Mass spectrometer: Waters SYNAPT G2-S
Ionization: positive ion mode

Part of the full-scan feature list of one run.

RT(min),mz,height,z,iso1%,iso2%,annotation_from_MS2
0.56,154.968,8.5e3,-,-,-,
0.62,170.093,1.2e5,-,-,-,
0.71,144.103,3.8e6,1,7,-,
0.71,114.067,2.8e5,-,-,-,
0.71,166.084,2.2e5,-,-,-,
0.71,182.058,9.7e4,-,-,-,
0.77,217.155,1.3e5,-,-,-,
0.77,160.097,3.6e4,-,-,-,
0.77,252.972,1.9e4,-,-,-,
0.77,356.950,8.4e3,-,-,-,
0.77,156.077,8.1e3,-,-,-,
0.77,274.954,7.1e3,-,-,-,
0.77,378.933,6.1e3,-,-,-,
0.77,258.980,5.8e3,-,-,-,
0.77,124.088,4.1e3,-,-,-,
0.77,205.068,3.9e3,-,-,-,
0.85,236.998,4.5e4,-,-,-,
0.85,211.071,2.9e4,-,-,-,
0.85,267.059,1.0e4,-,-,-,
0.85,153.066,9.9e3,-,-,-,
0.85,144.066,4.8e3,-,-,-,
0.85,152.032,4.6e3,-,-,-,
0.85,168.064,3.5e3,-,-,-,
0.91,215.017,1.7e5,1,6,1,
0.91,142.087,2.0e4,-,-,-,
0.91,137.046,1.0e4,-,-,-,
0.91,423.009,8.3e3,-,-,-,
0.91,230.990,8.1e3,-,-,-,
0.91,226.119,5.4e3,-,-,-,
0.91,158.118,4.2e3,-,-,-,
0.91,415.964,4.0e3,-,-,-,
0.99,166.073,7.8e4,1,8,-,
0.99,367.150,4.4e4,1,17,-,C17H23N2O7+
0.99,167.057,3.7e4,1,9,4,
0.99,231.145,9.2e3,-,-,-,
0.99,393.983,7.7e3,-,-,-,
0.99,201.956,6.4e3,-,-,-,
0.99,110.036,5.3e3,-,-,-,
0.99,389.132,5.0e3,-,-,-,
0.99,149.046,4.8e3,-,-,-,
0.99,248.149,4.8e3,-,-,-,
0.99,247.108,4.1e3,-,-,-,
0.99,153.041,3.7e3,-,-,-,
1.04,160.109,3.5e4,-,-,-,
1.04,262.129,1.9e4,-,-,-,
1.04,136.076,1.7e4,-,-,-,
1.04,235.119,1.2e4,-,-,-,
1.04,202.119,1.2e4,-,-,-,
1.04,165.055,9.1e3,-,-,-,
1.04,146.082,8.9e3,-,-,-,
1.04,182.081,8.8e3,1,14,-,C9H11NO3 [M+H]+
1.04,123.045,8.7e3,-,-,-,
1.04,119.050,8.0e3,-,-,-,
1.04,240.096,6.4e3,-,-,-,
1.04,407.115,5.8e3,-,-,-,
1.04,147.045,4.8e3,-,-,-,
1.04,215.139,4.4e3,-,-,-,
1.04,184.059,4.2e3,-,-,-,
1.04,101.060,3.8e3,-,-,-,
1.10,344.059,2.0e4,-,-,-,
1.10,239.100,1.5e4,-,-,-,
1.10,204.134,1.2e4,-,-,-,
1.10,284.020,9.9e3,-,-,-,
1.10,262.038,7.7e3,-,-,-,
1.10,216.033,7.4e3,-,-,-,
1.10,306.002,6.8e3,-,-,-,
1.10,122.097,5.3e3,-,-,-,
1.10,367.063,5.2e3,-,-,-,
1.10,204.064,4.6e3,-,-,-,
1.10,303.070,3.3e3,-,-,-,
1.18,241.155,3.8e4,1,12,-,
1.18,247.129,2.5e4,-,-,-,
1.18,290.160,1.3e4,-,-,-,
1.18,231.084,1.3e4,1,6,-,
1.18,118.087,1.1e4,-,-,-,
1.18,269.111,6.7e3,-,-,-,
1.18,230.103,5.1e3,-,-,-,
1.18,112.051,4.0e3,-,-,-,
1.18,274.102,3.4e3,-,-,-,
1.24,245.161,1.3e4,-,-,-,
1.24,181.050,6.2e3,-,-,-,
1.24,100.076,4.3e3,-,-,-,
1.32,174.124,1.0e5,1,7,-,
1.32,144.066,5.4e3,-,-,-,
1.32,125.024,3.2e3,-,-,-,
1.38,153.066,8.9e4,1,7,-,
1.38,276.144,4.3e4,-,-,-,
1.38,136.040,2.2e4,-,-,-,
1.38,343.063,9.6e3,-,-,-,
1.38,253.116,3.4e3,-,-,-,
1.45,229.155,2.7e5,1,11,1,
1.45,173.079,1.3e4,1,6,-,
1.45,218.139,1.0e4,-,-,-,
1.45,251.137,4.9e3,-,-,-,
1.51,154.050,3.2e4,-,-,-,
1.51,260.150,3.2e4,1,14,-,
1.51,182.068,2.4e4,-,-,-,
1.51,203.082,2.1e4,1,14,-,C11H11N2O2+
1.51,407.116,1.8e4,1,15,-,
1.51,221.092,1.2e4,-,-,-,C11H13N2O3+
1.51,166.050,1.2e4,-,-,-,
1.51,239.101,1.1e4,-,-,-,
1.51,175.087,1.1e4,-,-,-,
1.51,168.063,7.8e3,-,-,-,
1.51,130.066,5.7e3,-,-,-,
1.51,157.076,5.7e3,-,-,-,
1.51,158.060,4.4e3,-,-,-,
1.57,136.062,2.5e4,-,-,-,
1.57,268.104,2.2e4,-,-,-,
1.57,257.113,1.7e4,-,-,-,
1.57,110.061,5.7e3,-,-,-,
1.65,262.165,9.4e4,-,-,-,
1.65,139.051,6.5e3,-,-,-,
1.65,150.092,5.1e3,-,-,-,
1.71,290.160,1.2e5,1,11,-,
1.71,167.057,5.8e4,-,-,-,
1.71,367.150,4.1e4,1,19,-,
1.71,275.110,3.5e4,-,-,-,
1.71,249.085,2.7e4,-,-,-,
1.71,227.103,1.9e4,-,-,-,
1.71,223.106,1.7e4,-,-,-,
1.71,288.144,1.4e4,-,-,-,
1.71,226.119,1.2e4,-,-,-,
1.71,160.097,8.9e3,-,-,-,
1.71,185.042,5.1e3,-,-,-,
1.71,247.108,4.5e3,-,-,-,
1.79,120.081,4.5e5,-,-,-,
1.79,166.087,5.1e4,1,9,-,
1.79,327.069,5.0e4,-,-,-,
1.79,103.055,4.7e4,-,-,-,
1.79,256.118,1.7e4,-,-,-,
1.79,118.087,1.5e4,-,-,-,
1.79,129.055,1.5e4,-,-,-,
1.79,166.073,1.4e4,-,-,-,
1.79,184.097,1.4e4,-,-,-,
1.79,110.036,1.0e4,-,-,-,
1.79,192.066,7.4e3,-,-,-,
1.79,231.084,6.4e3,-,-,-,
1.79,245.097,5.4e3,-,-,-,
1.79,138.092,4.3e3,-,-,-,
1.79,226.069,3.6e3,-,-,-,
1.79,195.113,3.5e3,-,-,-,
1.79,169.097,3.4e3,-,-,-,
1.79,150.056,3.3e3,-,-,-,
1.85,274.165,5.7e4,-,-,-,
1.85,346.222,2.8e4,-,-,-,
1.85,279.134,2.2e4,-,-,-,
1.85,132.045,1.3e4,-,-,-,
1.85,182.080,1.3e4,-,-,-,
1.85,367.063,1.3e4,-,-,-,
1.85,223.096,1.3e4,-,-,-,
1.85,221.092,1.1e4,-,-,-,
1.85,148.113,8.5e3,-,-,-,
1.85,175.087,8.3e3,-,-,-,
1.85,240.123,7.9e3,-,-,-,
1.85,171.064,7.2e3,-,-,-,
1.85,362.156,6.6e3,-,-,-,
1.85,208.097,6.5e3,-,-,-,
1.85,213.074,6.4e3,-,-,-,
1.85,294.102,5.3e3,-,-,-,
1.85,100.077,5.1e3,-,-,-,
1.85,194.118,4.9e3,-,-,-,
1.85,165.055,3.8e3,-,-,-,
1.93,207.111,4.4e5,-,-,-,
1.93,247.129,6.7e4,-,-,-,
1.93,132.103,6.3e4,-,-,-,
1.93,121.029,6.2e4,-,-,-,
1.93,304.175,5.4e4,-,-,-,
1.93,360.202,3.9e4,-,-,-,
1.93,201.124,3.9e4,-,-,-,
1.93,197.067,3.6e4,-,-,-,
1.93,151.039,2.4e4,-,-,-,
1.93,314.160,2.0e4,-,-,-,
1.93,326.132,2.0e4,-,-,-,
1.93,255.084,1.1e4,-,-,-,
1.93,229.119,1.1e4,-,-,-,
1.93,307.126,1.0e4,-,-,-,
1.93,255.134,9.2e3,-,-,-,
1.93,198.113,8.5e3,-,-,-,
1.93,116.071,8.0e3,-,-,-,
1.93,269.112,6.6e3,-,-,-,
1.93,213.124,6.4e3,-,-,-,
1.93,284.113,6.1e3,-,-,-,
1.93,267.133,5.4e3,-,-,-,
1.93,155.070,4.8e3,-,-,-,
1.93,154.087,4.2e3,-,-,-,
1.93,153.055,4.0e3,-,-,-,
1.93,110.071,3.4e3,-,-,-,
1.93,156.077,3.2e3,-,-,-,
1.99,211.058,6.0e5,-,-,-,
1.99,188.071,4.7e5,-,-,-,C11H10NO2+
1.99,316.176,2.5e5,-,-,-,
1.99,146.061,2.1e5,-,-,-,
1.99,181.072,9.1e4,-,-,-,
1.99,144.081,6.7e4,-,-,-,
1.99,118.066,5.8e4,-,-,-,
1.99,399.126,4.9e4,1,17,-,
1.99,302.196,4.8e4,1,17,-,
1.99,344.207,4.6e4,1,19,-,
1.99,205.097,4.1e4,-,-,-,
1.99,136.062,3.7e4,-,-,-,
1.99,281.150,2.2e4,-,-,-,
1.99,235.108,1.9e4,-,-,-,
1.99,143.073,1.5e4,-,-,-,
1.99,137.061,9.4e3,-,-,-,
1.99,134.061,9.2e3,-,-,-,
1.99,277.117,8.7e3,-,-,-,
1.99,326.160,8.2e3,-,-,-,
1.99,115.055,7.3e3,-,-,-,
1.99,243.085,7.0e3,-,-,-,
1.99,183.113,6.7e3,-,-,-,
1.99,333.116,6.3e3,-,-,-,
1.99,117.058,5.7e3,-,-,-,
1.99,423.089,5.2e3,-,-,-,
1.99,238.107,4.8e3,-,-,-,
1.99,212.090,4.2e3,-,-,-,
1.99,190.087,4.1e3,-,-,-,
1.99,299.110,3.7e3,-,-,-,
1.99,117.071,3.4e3,-,-,-,
2.05,190.050,1.8e5,-,-,-,
2.05,162.056,8.4e4,-,-,-,C9H8NO2+
2.05,295.129,5.9e4,-,-,-,
2.05,385.147,3.5e4,1,17,-,
2.05,395.094,1.6e4,-,-,-,
2.05,309.142,1.6e4,-,-,-,
2.05,288.180,1.5e4,-,-,-,
2.05,227.126,1.1e4,-,-,-,
2.05,439.157,1.0e4,-,-,-,
2.05,273.095,7.8e3,-,-,-,
2.05,169.134,7.8e3,-,-,-,
2.05,253.117,6.5e3,-,-,-,
2.05,134.097,6.1e3,-,-,-,
2.05,371.095,5.5e3,-,-,-,
2.05,252.085,5.0e3,-,-,-,
2.05,258.078,4.6e3,-,-,-,
2.05,427.194,4.2e3,-,-,-,
2.05,164.071,3.6e3,-,-,-,
2.05,193.050,3.5e3,-,-,-,
2.05,289.126,3.4e3,-,-,-,
2.05,261.124,3.4e3,-,-,-,
2.13,383.131,1.4e5,-,-,-,
2.13,317.121,5.6e4,-,-,-,
2.13,207.100,2.1e4,-,-,-,
2.13,325.126,1.7e4,-,-,-,
2.13,423.127,1.7e4,-,-,-,
2.13,209.116,1.6e4,-,-,-,
2.13,327.141,1.4e4,-,-,-,
2.13,241.106,1.4e4,-,-,-,
2.13,109.065,1.4e4,-,-,-,
2.13,272.093,1.2e4,-,-,-,
2.13,239.090,1.1e4,-,-,-,
2.13,311.147,9.7e3,-,-,-,
2.13,285.131,9.7e3,-,-,-,
2.13,425.142,8.1e3,-,-,-,
2.13,167.107,6.2e3,-,-,-,
2.13,403.157,5.5e3,-,-,-,
2.13,191.107,5.4e3,-,-,-,
2.13,205.085,4.5e3,-,-,-,
2.13,361.148,4.4e3,-,-,-,
2.13,211.095,4.0e3,-,-,-,
2.13,145.102,3.8e3,-,-,-,
2.13,357.115,3.3e3,-,-,-,
2.13,197.080,3.3e3,-,-,-,
2.19,197.129,3.4e4,-,-,-,
2.19,381.115,1.9e4,1,18,-,
2.19,342.191,1.6e4,1,21,-,
2.19,192.105,1.5e4,-,-,-,
2.19,393.079,1.1e4,-,-,-,
2.19,263.103,9.4e3,-,-,-,
2.19,225.073,8.0e3,-,-,-,
2.19,257.100,7.3e3,-,-,-,
2.19,254.101,7.0e3,-,-,-,
2.19,245.093,6.5e3,-,-,-,
2.19,320.119,6.4e3,-,-,-,
2.19,152.071,6.0e3,-,-,-,
2.19,383.094,4.9e3,-,-,-,
2.19,379.098,4.7e3,-,-,-,
2.19,161.097,4.5e3,-,-,-,
2.19,179.071,4.4e3,-,-,-,
2.19,286.073,4.3e3,-,-,-,
2.27,130.051,6.5e5,-,-,-,
2.27,265.118,5.5e5,-,-,-,C13H16N2O4 [M+H]+
2.27,248.092,1.2e5,-,-,-,
2.27,243.134,1.1e5,-,-,-,
2.27,129.067,8.2e4,-,-,-,
2.27,136.076,8.0e4,-,-,-,
2.27,147.077,5.2e4,-,-,-,
2.27,340.176,4.0e4,1,15,-,
2.27,330.191,3.0e4,-,-,-,
2.27,226.108,2.0e4,-,-,-,
2.27,401.142,1.5e4,1,17,-,
2.27,220.097,1.5e4,-,-,-,
2.27,174.055,1.1e4,-,-,-,
2.27,158.097,7.4e3,-,-,-,
2.27,441.136,6.7e3,-,-,-,
2.27,152.033,4.3e3,-,-,-,
2.33,118.066,3.7e5,-,-,-,
2.33,177.055,1.1e5,1,10,-,
2.33,145.029,5.9e4,-,-,-,
2.33,123.045,2.4e4,-,-,-,
2.33,149.060,1.0e4,-,-,-,
2.33,180.066,9.0e3,-,-,-,
2.33,186.055,8.4e3,-,-,-,
2.33,199.096,4.8e3,-,-,-,
2.33,322.133,3.4e3,-,-,-,
2.41,281.100,6.3e4,1,13,-,
2.41,257.064,4.3e4,-,-,-,
2.41,130.066,4.1e4,-,-,-,
2.41,147.045,1.4e4,-,-,-,
2.41,237.074,1.4e4,-,-,-,
2.41,229.105,1.3e4,-,-,-,
2.41,395.131,1.3e4,-,-,-,
2.41,326.197,1.1e4,-,-,-,
2.41,387.162,1.1e4,1,20,-,
2.41,318.228,9.0e3,-,-,-,
2.41,158.061,8.9e3,-,-,-,
2.41,332.077,5.3e3,-,-,-,
2.41,385.111,4.6e3,-,-,-,
2.41,371.168,3.8e3,-,-,-,
2.41,209.079,3.4e3,-,-,-,
2.47,302.197,1.8e5,1,15,-,
2.47,283.116,1.4e5,1,12,-,
2.47,350.087,1.9e4,-,-,-,
2.47,423.162,1.1e4,1,19,-,
2.47,425.178,9.9e3,1,21,-,
2.47,316.213,7.6e3,-,-,-,
2.47,309.131,5.4e3,1,26,-,
2.47,469.204,4.3e3,-,-,-,
2.47,354.135,3.7e3,-,-,-,
2.53,239.089,2.3e4,1,13,-,
2.53,367.137,2.1e4,-,-,-,
2.53,269.136,1.5e4,-,-,-,
2.53,195.064,9.7e3,-,-,-,
2.53,219.064,8.3e3,-,-,-,
2.53,191.106,6.2e3,-,-,-,
2.61,225.110,3.3e5,-,-,-,
2.61,369.152,2.2e5,1,15,-,
2.61,344.207,4.8e4,1,18,-,
2.61,328.212,3.9e4,1,18,-,
2.61,130.051,2.8e4,-,-,-,
2.61,427.157,1.7e4,1,16,-,
2.61,149.097,1.5e4,-,-,-,
2.61,193.121,9.7e3,-,-,-,
2.61,107.086,7.1e3,-,-,-,
2.61,373.147,6.3e3,-,-,-,
2.61,413.146,5.5e3,-,-,-,
2.61,249.111,4.5e3,-,-,-,
2.61,449.199,3.6e3,-,-,-,
2.61,131.086,3.2e3,-,-,-,
2.67,241.105,6.2e4,-,-,-,
2.67,288.085,3.4e4,-,-,-,
2.67,211.144,2.4e4,-,-,-,
2.67,330.227,1.6e4,-,-,-,
2.67,387.127,1.2e4,-,-,-,
2.67,207.064,8.8e3,-,-,-,
2.67,211.095,3.9e3,-,-,-,
2.67,119.086,3.7e3,-,-,-,
2.67,445.169,3.6e3,-,-,-,
2.67,263.089,3.5e3,-,-,-,
2.67,299.146,3.4e3,-,-,-,
2.75,235.170,1.0e5,-,-,-,
2.75,451.193,9.2e4,-,-,-,C21H32NaO9+
2.75,237.074,8.0e4,-,-,-,
2.75,177.128,2.9e4,-,-,-,
2.75,130.066,2.8e4,-,-,-,
2.75,429.211,1.9e4,1,24,-,
2.75,453.207,9.5e3,-,-,-,
2.75,199.022,7.9e3,-,-,-,
2.75,217.159,7.9e3,-,-,-,
2.75,251.126,7.0e3,1,12,-,
2.75,471.219,4.0e3,-,-,-,
2.75,359.131,3.3e3,-,-,-,
2.81,265.105,2.4e4,-,-,-,
2.81,230.079,7.0e3,-,-,-,
2.81,266.104,5.6e3,-,-,-,
2.81,219.061,3.5e3,-,-,-,
2.89,397.110,2.1e4,1,17,-,
2.89,221.079,1.1e4,-,-,-,
2.89,296.150,4.7e3,-,-,-,
2.95,279.132,9.0e5,-,-,-,
2.95,257.150,5.5e5,-,-,-,C12H21N2O4+
2.95,316.212,7.9e4,-,-,-,
2.95,399.126,7.0e4,1,17,-,
2.95,130.051,5.0e4,-,-,-,
2.95,223.095,2.9e4,1,10,-,
2.95,147.078,2.4e4,-,-,-,
2.95,129.067,1.9e4,-,-,-,
2.95,262.105,1.5e4,-,-,-,
2.95,281.137,1.1e4,-,-,-,
2.95,111.081,1.1e4,-,-,-,
2.95,227.126,7.2e3,-,-,-,
2.95,307.116,5.1e3,-,-,-,
2.95,120.081,3.3e3,-,-,-,
3.01,239.089,3.6e4,-,-,-,
3.01,207.101,1.8e4,1,15,-,
3.01,483.147,1.3e4,-,-,-,
3.01,189.091,5.3e3,-,-,-,
3.09,304.154,1.4e4,-,-,-,
3.09,209.079,8.4e3,-,-,-,
3.09,469.168,7.5e3,-,-,-,
